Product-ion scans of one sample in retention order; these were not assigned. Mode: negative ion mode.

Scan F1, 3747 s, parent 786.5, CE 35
Big peaks: [699.4]
Mid-size peaks: [419.4 700.4]
Small peaks: [279.3 281.4 282.3 283.4 415.2 416.3 417.3 418.2 420.4 433.2 435.3 437.3 741.4]

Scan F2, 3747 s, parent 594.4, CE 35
Big peaks: [534.4]
Small peaks: [548.4 558.2]

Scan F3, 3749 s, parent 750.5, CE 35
Big peaks: [691.5]
Mid-size peaks: [690.5]
Small peaks: [533.3 689.1 733.0]

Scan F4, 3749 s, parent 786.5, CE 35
Big peaks: [699.5]
Mid-size peaks: [419.4 700.4]
Small peaks: [279.2 281.3 282.4 283.4 284.3 415.2 416.2 417.3 418.3 420.4 435.2 437.4 438.4 688.0 741.5]

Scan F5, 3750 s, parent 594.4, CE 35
Big peaks: [534.3]
Small peaks: [548.2]

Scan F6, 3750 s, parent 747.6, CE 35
Big peaks: [689.7]
Mid-size peaks: [688.6]
Small peaks: [329.3 661.3 665.3 687.6 703.8]

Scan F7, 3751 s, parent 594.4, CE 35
Big peaks: [534.4]
Small peaks: [548.2]

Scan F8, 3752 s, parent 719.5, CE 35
Big peaks: [659.6]
Small peaks: [665.5 681.3 701.3]

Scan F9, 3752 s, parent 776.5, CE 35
Big peaks: [716.4]
Small peaks: [406.4 581.5 597.5 670.3 688.7 689.7 717.0 730.1 740.3 745.4 754.3]

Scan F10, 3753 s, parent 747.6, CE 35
Big peaks: [689.6]
Small peaks: [369.2 601.1 687.6 690.4]

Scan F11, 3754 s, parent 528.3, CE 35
Big peaks: [468.4]
Small peaks: [490.2 492.3]

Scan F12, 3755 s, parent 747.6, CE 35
Big peaks: [689.6]
Mid-size peaks: [688.8]
Small peaks: [679.0 687.9 703.3]

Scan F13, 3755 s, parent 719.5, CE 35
Big peaks: [659.6]
Small peaks: [472.1 672.7 701.8]

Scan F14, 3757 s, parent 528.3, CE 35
Big peaks: [468.3]
Small peaks: [492.2 510.1]

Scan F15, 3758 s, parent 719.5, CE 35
Big peaks: [659.6]
Small peaks: [614.9 639.2 683.4]

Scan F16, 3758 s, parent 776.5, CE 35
Big peaks: [716.4]
Small peaks: [688.4 689.5 759.8]

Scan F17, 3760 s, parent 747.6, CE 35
Big peaks: [687.6]

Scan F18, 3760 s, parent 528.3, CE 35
Big peaks: [468.3]
Small peaks: [482.0 492.1 510.1]

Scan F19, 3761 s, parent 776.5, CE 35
Big peaks: [716.6]
Mid-size peaks: [715.9]
Small peaks: [281.2 420.2 567.5 580.1 607.7 651.2 688.3 701.7 731.1 731.8 737.9 745.4]

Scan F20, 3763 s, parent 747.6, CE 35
Big peaks: [687.6]
Small peaks: [688.3]

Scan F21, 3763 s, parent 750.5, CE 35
Big peaks: [690.5]
Mid-size peaks: [689.8]

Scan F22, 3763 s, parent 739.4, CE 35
Big peaks: [687.6 688.6]
Mid-size peaks: [689.8]
Small peaks: [329.2 346.4 387.5 389.5 409.1 522.9 525.8 577.0 580.1 597.3 621.5 633.3 679.3 692.9 693.7 695.3 717.7 720.7 721.3]

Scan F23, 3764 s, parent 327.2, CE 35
Big peaks: [291.3 309.2]
Mid-size peaks: [171.1 201.2 221.2 229.2 239.2]
Small peaks: [137.0 165.2 177.0 181.1 183.2 195.2 197.1 209.1 211.2 213.1 233.3 251.2 253.3 265.2 269.1 273.2 283.3 289.1 298.5 299.5]

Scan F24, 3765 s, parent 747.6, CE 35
Big peaks: [687.6]

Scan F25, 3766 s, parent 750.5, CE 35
Big peaks: [690.5]
Mid-size peaks: [689.9]
Small peaks: [255.4]

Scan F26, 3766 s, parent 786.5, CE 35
Big peaks: [699.5]
Mid-size peaks: [419.3]
Small peaks: [279.2 281.3 283.4 415.3 417.4 437.3]

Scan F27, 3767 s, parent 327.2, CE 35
Big peaks: [171.0 239.2 291.2 309.3]
Mid-size peaks: [201.1 221.2 229.3]
Small peaks: [125.2 165.0 180.9 183.1 184.9 195.2 197.1 203.2 209.2 211.1 213.2 217.1 225.2 227.1 233.2 247.0 251.2 258.2 265.0 269.3 273.2 282.0 283.4 289.2 298.2 310.4 311.6]

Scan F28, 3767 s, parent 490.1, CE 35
Big peaks: [454.2]
Small peaks: [259.1 343.1 443.5 452.3 455.2]

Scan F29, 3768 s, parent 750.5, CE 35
Big peaks: [690.5]
Mid-size peaks: [689.7]
Small peaks: [255.3]

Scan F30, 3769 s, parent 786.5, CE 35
Big peaks: [699.4]
Mid-size peaks: [419.3]
Small peaks: [279.3 281.3 283.4 415.3 417.4 435.4 437.3]

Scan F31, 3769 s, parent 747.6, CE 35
Big peaks: [688.7]
Mid-size peaks: [687.8]

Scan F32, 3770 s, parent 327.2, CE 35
Big peaks: [239.3 291.2 309.2]
Mid-size peaks: [171.1 195.2 201.1]
Small peaks: [119.0 125.2 137.1 157.0 177.4 181.0 183.2 185.1 197.0 209.3 211.2 213.2 221.2 229.3 247.3 249.2 251.2 263.4 265.2 269.4 273.3 283.2 289.1 290.0 298.2 310.4 311.5]

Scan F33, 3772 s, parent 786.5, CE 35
Big peaks: [699.5]
Mid-size peaks: [419.4]
Small peaks: [279.3 281.3 283.4 415.3 417.4 437.5]

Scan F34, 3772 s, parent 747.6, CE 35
Big peaks: [688.6]
Mid-size peaks: [687.7]

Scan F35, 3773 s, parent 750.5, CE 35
Big peaks: [691.5]
Mid-size peaks: [690.5]
Small peaks: [701.5 729.8]

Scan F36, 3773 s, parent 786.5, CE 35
Big peaks: [699.4 700.4]
Mid-size peaks: [419.3]
Small peaks: [281.4 283.4 284.4 415.2 416.4 417.3 418.4 420.4 435.2 437.3 438.2 457.2]

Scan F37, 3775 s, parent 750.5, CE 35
Big peaks: [690.8 691.6]
Small peaks: [255.4 465.1]

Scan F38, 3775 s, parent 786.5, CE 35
Big peaks: [699.4 700.4]
Mid-size peaks: [419.3]
Small peaks: [281.3 282.3 283.2 284.3 415.3 416.1 417.4 418.3 420.4 435.3 436.4 437.4 438.3 769.4]

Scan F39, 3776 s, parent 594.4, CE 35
Big peaks: [534.4]
Small peaks: [548.4]

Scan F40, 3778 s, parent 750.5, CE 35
Big peaks: [691.5]
Mid-size peaks: [690.7]
Small peaks: [255.2 689.7 714.8 715.5]

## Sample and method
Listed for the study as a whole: food metagenome, blank sample
MS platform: LTQ-FT (Thermo Fisher Scientific)
Run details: organism: food metagenome; food: Bread
Data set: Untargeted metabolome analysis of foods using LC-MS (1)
